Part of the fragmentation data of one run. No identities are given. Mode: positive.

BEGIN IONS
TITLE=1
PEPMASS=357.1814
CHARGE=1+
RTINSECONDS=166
84.081 1
86.097 1
95.049 1
111.044 1
125.060 1
135.081 1
141.055 1
146.060 1
162.055 1
176.108 1
177.091 1
189.091 1
250.087 1
293.059 1
293.099 1
295.111 1
313.123 1
313.160 1
339.101 2
339.138 1
339.169 1
357.183 100
END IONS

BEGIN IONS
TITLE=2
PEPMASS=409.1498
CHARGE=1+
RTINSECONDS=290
109.065 36
111.044 41
151.075 32
173.096 41
189.090 33
197.096 34
213.128 41
215.107 43
227.107 33
229.122 42
241.123 34
253.123 33
257.117 41
285.113 44
285.143 41
299.128 44
303.123 37
317.139 34
327.123 42
327.159 38
331.117 32
345.133 72
363.144 61
373.124 63
373.170 43
391.132 100
391.185 59
409.145 98
END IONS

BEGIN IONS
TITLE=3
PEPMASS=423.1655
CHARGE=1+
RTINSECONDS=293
109.065 41
123.080 35
135.080 29
161.096 31
173.096 34
177.091 29
211.112 30
215.106 35
241.122 31
253.122 30
257.117 42
271.132 36
281.117 30
299.129 42
313.143 43
317.139 30
331.154 34
341.139 53
345.133 36
359.112 32
359.150 68
369.133 37
377.161 41
387.141 62
387.182 29
388.141 34
405.155 100
406.150 48
END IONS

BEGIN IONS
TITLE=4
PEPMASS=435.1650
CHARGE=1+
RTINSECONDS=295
109.065 26
123.080 21
137.060 21
145.101 21
161.096 23
173.097 20
189.091 22
211.112 20
215.107 22
227.106 21
241.122 22
255.139 20
269.118 23
283.133 29
297.149 21
311.128 24
325.144 27
343.154 20
353.138 33
353.170 24
357.134 19
371.149 49
389.159 40
399.141 37
399.183 20
417.152 66
417.199 21
435.160 100
END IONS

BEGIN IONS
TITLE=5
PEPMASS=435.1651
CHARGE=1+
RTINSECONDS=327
107.085 36
109.065 36
123.080 40
135.080 47
149.096 38
157.101 35
163.076 39
173.096 38
175.075 37
187.112 46
189.091 36
265.122 35
269.117 46
279.138 42
311.128 48
325.143 37
329.138 38
343.155 38
353.137 52
353.177 44
357.132 44
371.149 93
371.191 46
389.157 55
399.133 40
399.187 72
417.147 100
417.205 63
END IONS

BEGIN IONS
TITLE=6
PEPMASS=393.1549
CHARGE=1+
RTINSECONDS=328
109.065 34
119.085 33
123.080 37
135.080 35
151.039 33
157.101 36
199.111 37
213.127 34
229.122 46
241.122 48
243.138 34
255.138 41
259.132 34
269.117 41
283.133 45
285.149 35
287.128 48
301.144 44
311.128 40
311.165 37
329.139 76
329.176 38
347.150 65
357.133 60
357.171 57
375.144 100
375.182 68
393.151 96
END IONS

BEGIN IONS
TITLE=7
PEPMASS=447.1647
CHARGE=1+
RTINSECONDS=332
86.096 40
95.049 36
107.086 47
109.065 45
119.085 36
123.080 46
135.080 49
151.075 38
161.096 43
167.070 55
181.049 70
185.096 38
225.127 41
233.079 36
253.122 35
271.061 49
323.128 43
323.165 36
337.144 46
341.138 40
355.154 41
365.176 37
383.145 71
383.194 42
411.134 40
411.188 60
429.146 100
429.205 66
END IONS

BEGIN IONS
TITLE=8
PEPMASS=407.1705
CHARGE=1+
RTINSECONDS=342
107.086 33
109.065 40
123.080 33
135.080 35
161.096 33
173.096 33
189.091 36
199.112 32
213.127 30
215.107 31
229.122 32
241.123 34
255.138 40
269.152 37
283.133 34
297.148 38
301.143 43
315.159 35
325.144 49
329.139 42
343.154 74
343.190 33
347.148 33
361.165 81
371.149 62
371.187 40
389.154 100
389.198 51
END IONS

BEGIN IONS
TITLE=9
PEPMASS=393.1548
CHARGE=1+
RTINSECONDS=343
109.065 38
123.081 31
135.080 33
145.101 30
173.096 32
213.127 30
215.107 30
227.107 37
229.122 36
241.122 38
255.138 37
269.117 43
283.133 43
287.128 41
301.143 42
311.128 34
311.164 38
315.159 32
329.139 60
329.176 50
347.149 71
357.133 46
357.170 57
358.170 44
375.144 76
375.182 83
376.180 75
393.152 100
END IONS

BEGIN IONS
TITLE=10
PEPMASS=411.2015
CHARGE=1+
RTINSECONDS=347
99.044 47
107.085 39
109.065 47
119.086 44
123.080 49
125.060 52
135.080 57
137.096 43
139.075 50
149.096 39
151.075 43
153.091 38
161.096 37
165.091 100
175.112 42
189.091 38
189.128 42
203.106 40
205.122 42
215.108 41
231.138 48
287.164 57
329.174 60
375.181 94
376.141 69
393.145 47
393.199 51
394.150 59
END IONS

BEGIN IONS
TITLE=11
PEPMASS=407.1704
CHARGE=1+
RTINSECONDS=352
107.086 34
109.065 37
119.086 33
123.080 41
135.080 31
149.096 33
151.075 34
157.101 37
185.096 32
187.111 38
255.138 46
269.154 34
273.149 32
283.133 49
297.149 44
301.144 45
315.159 37
325.143 52
329.138 39
343.154 86
343.190 36
347.149 34
361.165 61
371.148 68
371.187 41
389.156 100
389.198 48
390.153 35
END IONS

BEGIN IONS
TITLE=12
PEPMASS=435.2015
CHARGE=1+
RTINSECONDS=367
95.086 44
105.070 39
107.085 52
109.065 49
119.086 43
121.101 46
123.081 60
133.101 50
135.080 55
145.101 39
149.096 41
159.117 42
175.112 42
177.091 39
187.111 45
255.138 43
311.164 42
325.144 44
325.180 39
353.175 47
371.147 56
371.187 73
389.154 53
389.205 41
399.182 81
417.142 84
417.198 100
435.208 97
END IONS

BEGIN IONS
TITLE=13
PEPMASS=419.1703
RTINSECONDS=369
83.049 31
95.049 37
107.086 37
109.065 40
119.086 39
123.081 43
135.080 39
171.117 31
173.096 34
187.111 33
227.107 30
253.124 34
267.138 35
295.133 41
309.148 42
313.144 35
327.159 42
337.147 37
337.177 39
341.139 38
341.174 33
355.154 59
355.191 52
373.165 53
383.143 38
383.188 42
401.159 100
401.199 75
END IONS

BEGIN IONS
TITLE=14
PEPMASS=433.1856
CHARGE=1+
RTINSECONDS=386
105.070 22
107.086 30
109.065 27
119.085 24
121.101 29
123.080 25
133.101 24
135.080 30
145.101 23
149.096 24
161.096 22
173.096 28
175.111 26
187.112 22
189.091 23
191.107 26
215.106 22
281.153 23
309.148 23
323.164 24
327.159 22
341.175 25
369.170 46
387.181 42
397.161 34
397.208 23
415.173 62
433.182 100
END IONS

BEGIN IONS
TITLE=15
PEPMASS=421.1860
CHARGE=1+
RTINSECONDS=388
93.070 30
95.086 35
105.070 31
107.086 43
109.065 41
119.086 32
123.081 40
135.080 44
147.080 31
157.101 31
161.096 33
163.075 31
173.096 31
187.111 33
189.091 35
269.153 40
297.149 40
311.164 35
329.175 35
339.159 42
343.154 43
357.169 74
361.165 36
375.181 59
385.162 71
386.164 35
403.173 100
404.174 48
END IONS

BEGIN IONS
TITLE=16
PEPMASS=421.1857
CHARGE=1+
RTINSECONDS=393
95.086 33
107.085 48
109.065 61
119.085 42
121.101 38
123.080 38
133.101 33
135.080 38
137.096 33
149.096 33
151.076 42
159.117 40
161.096 38
163.076 34
171.117 38
173.096 38
175.111 34
269.152 38
297.148 41
311.164 46
315.159 42
339.159 50
357.170 67
375.181 61
385.162 61
403.172 100
403.215 38
404.173 49
END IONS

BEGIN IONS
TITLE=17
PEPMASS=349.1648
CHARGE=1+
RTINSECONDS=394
95.086 14
107.085 17
119.085 16
123.080 16
133.101 15
135.080 20
161.096 16
173.096 14
183.117 17
187.112 16
197.132 14
215.106 14
215.143 17
225.127 16
229.122 17
243.138 24
257.153 20
267.138 16
271.133 20
285.149 32
285.185 19
289.144 18
303.159 30
313.143 22
313.180 22
331.154 46
331.191 33
349.167 100
END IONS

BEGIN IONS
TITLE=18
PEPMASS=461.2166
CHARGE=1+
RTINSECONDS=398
93.070 31
95.085 36
107.086 53
109.065 38
109.101 30
119.085 31
121.101 39
123.080 52
133.101 37
135.080 42
145.101 39
147.081 33
149.096 55
151.075 38
159.117 37
161.096 53
165.091 38
173.096 41
175.111 30
177.091 38
203.106 33
337.180 32
379.190 34
397.206 43
425.197 48
443.164 31
443.213 80
461.222 100
END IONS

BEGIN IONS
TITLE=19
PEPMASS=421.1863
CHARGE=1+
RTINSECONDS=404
95.085 46
107.085 48
109.065 48
111.080 38
119.085 40
121.101 44
123.080 52
133.101 42
135.081 44
175.112 46
177.091 45
187.112 39
189.091 46
199.112 43
203.106 46
297.148 44
311.164 45
325.143 40
339.158 48
343.154 51
357.170 60
375.179 52
385.158 62
385.206 56
386.161 43
403.171 100
403.214 49
404.174 60
END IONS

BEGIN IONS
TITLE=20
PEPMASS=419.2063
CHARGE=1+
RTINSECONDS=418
81.070 28
95.085 29
107.085 37
109.065 36
119.085 31
121.101 31
123.080 36
133.101 29
135.081 28
137.096 29
149.096 31
161.096 28
173.096 32
187.111 26
295.169 33
313.143 29
327.196 27
337.179 29
341.177 29
355.153 33
355.191 52
373.161 30
373.206 30
383.144 25
383.185 37
401.158 51
401.201 84
419.210 100
END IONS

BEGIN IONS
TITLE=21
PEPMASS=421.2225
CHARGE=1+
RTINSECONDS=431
81.070 39
93.070 38
95.085 50
97.065 46
107.085 55
109.065 44
119.085 78
121.101 52
123.080 50
135.080 56
137.096 37
145.101 44
157.101 39
159.116 51
161.096 43
165.091 38
173.096 41
357.172 42
357.207 45
367.191 36
375.179 39
385.202 96
386.161 45
386.204 37
403.167 75
403.221 73
404.169 47
421.227 100
END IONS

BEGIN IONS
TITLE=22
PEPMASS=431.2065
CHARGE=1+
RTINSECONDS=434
81.070 29
90.055 19
93.070 27
95.086 42
97.101 27
107.086 28
109.065 24
109.101 26
119.086 26
121.101 28
123.080 22
133.101 30
135.081 20
137.096 20
147.080 20
147.117 21
149.096 20
173.096 23
203.180 21
221.190 25
239.201 27
253.216 20
367.191 38
385.204 28
395.184 31
413.157 25
413.199 64
431.211 100
END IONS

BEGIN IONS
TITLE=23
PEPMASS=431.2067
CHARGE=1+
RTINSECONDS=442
81.070 33
93.070 25
95.086 29
107.085 31
109.065 28
109.101 22
119.085 27
121.101 25
123.080 25
133.101 34
135.080 26
145.101 29
149.096 24
159.081 22
161.096 23
163.112 23
171.117 22
173.096 25
187.111 23
325.180 26
349.180 23
353.175 23
367.190 39
385.204 40
395.184 34
413.155 26
413.198 68
431.209 100
END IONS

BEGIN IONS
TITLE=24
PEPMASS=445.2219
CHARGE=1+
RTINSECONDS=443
81.070 40
93.070 46
95.085 42
107.086 47
109.065 55
109.101 36
119.085 47
121.101 39
123.080 34
125.060 34
133.101 58
135.080 45
145.101 37
147.081 47
149.096 55
157.102 40
159.117 37
161.096 43
163.112 37
173.096 40
175.112 35
177.091 35
381.208 42
399.174 51
399.227 37
409.204 45
427.170 45
427.217 100
END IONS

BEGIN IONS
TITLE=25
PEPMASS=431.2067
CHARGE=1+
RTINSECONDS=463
93.070 22
95.085 28
107.086 27
109.065 28
119.085 33
121.101 30
123.080 26
133.101 31
135.081 33
145.101 24
149.096 21
157.101 26
159.117 22
161.096 23
171.117 26
173.096 22
175.112 27
187.112 24
251.107 21
353.175 25
367.191 28
385.202 32
395.181 26
395.231 27
413.193 64
413.236 31
414.200 22
431.203 100
END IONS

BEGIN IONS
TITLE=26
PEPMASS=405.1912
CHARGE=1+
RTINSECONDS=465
95.086 50
97.065 35
101.060 95
107.086 52
109.065 57
109.102 33
119.086 47
121.101 38
123.080 36
133.101 39
135.080 44
145.101 42
147.081 33
147.117 34
149.096 39
157.101 34
159.117 39
171.117 36
187.112 34
201.046 90
313.180 46
341.175 76
341.211 35
359.186 49
369.167 43
387.180 96
387.218 59
405.188 100
END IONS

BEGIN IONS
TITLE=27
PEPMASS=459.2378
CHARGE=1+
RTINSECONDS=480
81.070 60
93.070 57
95.086 67
107.086 100
109.065 69
109.101 62
119.086 92
121.101 75
123.081 74
131.086 58
133.101 68
135.080 85
137.096 59
145.101 67
147.117 62
157.102 63
159.117 65
161.096 90
173.097 77
173.132 51
175.112 53
183.117 48
191.106 62
199.112 50
413.237 57
423.216 71
441.173 56
441.234 86
END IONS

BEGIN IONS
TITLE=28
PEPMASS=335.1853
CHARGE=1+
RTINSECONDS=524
81.070 21
93.070 17
95.086 22
97.028 25
107.086 26
109.065 17
109.101 22
119.086 19
121.101 20
123.080 17
133.101 19
135.080 15
137.096 13
145.101 17
147.117 16
149.096 13
159.117 14
161.096 13
173.132 16
205.122 13
233.117 37
271.203 13
275.198 14
289.180 14
299.200 27
317.174 25
317.211 40
335.183 100
END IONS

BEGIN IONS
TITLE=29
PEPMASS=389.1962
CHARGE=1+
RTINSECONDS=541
81.070 30
93.070 29
95.086 33
105.070 29
107.086 37
109.065 28
109.101 42
119.086 38
121.101 38
123.080 25
133.101 31
135.080 28
137.096 24
145.101 25
147.117 29
149.096 25
151.075 22
157.101 22
161.096 22
283.170 23
311.164 22
325.180 24
325.217 22
343.187 25
353.211 23
371.185 57
371.223 46
389.193 100
END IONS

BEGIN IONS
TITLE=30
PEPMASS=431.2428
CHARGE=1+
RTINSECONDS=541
81.070 64
93.070 54
95.085 78
105.070 49
107.086 85
109.065 51
109.101 66
111.080 38
119.086 68
121.101 68
123.080 48
124.076 41
133.101 64
135.080 51
145.101 56
147.117 46
149.096 44
157.101 47
159.117 73
161.096 56
163.112 41
171.117 55
173.096 41
175.111 51
177.091 40
367.227 62
395.221 56
413.237 100
END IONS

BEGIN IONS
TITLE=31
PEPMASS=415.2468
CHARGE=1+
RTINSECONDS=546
81.070 40
83.086 26
93.070 34
95.049 28
95.086 46
105.070 30
107.086 52
109.065 29
109.101 32
119.086 41
121.101 35
123.080 31
133.101 46
135.080 28
143.010 39
145.101 44
147.117 27
149.096 29
161.096 29
173.096 29
189.091 28
199.073 50
243.100 46
299.161 30
379.230 30
397.192 37
397.246 55
415.249 100
END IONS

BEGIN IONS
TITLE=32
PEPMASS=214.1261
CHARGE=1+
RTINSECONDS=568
102.001 100
214.126 53
END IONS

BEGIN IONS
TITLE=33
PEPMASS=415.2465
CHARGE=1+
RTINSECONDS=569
81.070 34
93.070 34
95.086 44
105.070 36
107.086 50
109.065 34
109.101 36
119.086 49
121.101 49
123.080 26
133.101 39
135.080 40
145.101 40
147.117 27
149.096 27
157.101 27
159.117 35
161.096 23
171.117 27
173.096 25
175.112 24
187.112 23
199.073 25
369.247 27
379.229 36
397.193 40
397.243 54
415.249 100
END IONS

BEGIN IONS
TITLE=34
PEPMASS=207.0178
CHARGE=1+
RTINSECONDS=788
102.956 1
113.964 1
115.964 100
116.972 7
119.086 1
124.087 2
133.975 41
138.980 2
142.975 1
148.087 4
149.071 2
156.990 9
161.096 1
165.114 7
165.126 1
165.991 8
166.098 2
184.001 17
190.097 4
207.018 2
END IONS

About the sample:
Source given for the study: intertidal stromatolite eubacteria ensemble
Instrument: Q Exactive
Preparation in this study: Water filtered, solid-phase extracted (PPL), eluted with methanol; reverse-phase C18 LC-MS on Q Exactive, positive electrospray.
Sample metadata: method: C18 reverse phase, positive ESI, Q Exactive; site: S4; setting: stromatolite barrage pool; material: pool water (dissolved organic matter)
Title: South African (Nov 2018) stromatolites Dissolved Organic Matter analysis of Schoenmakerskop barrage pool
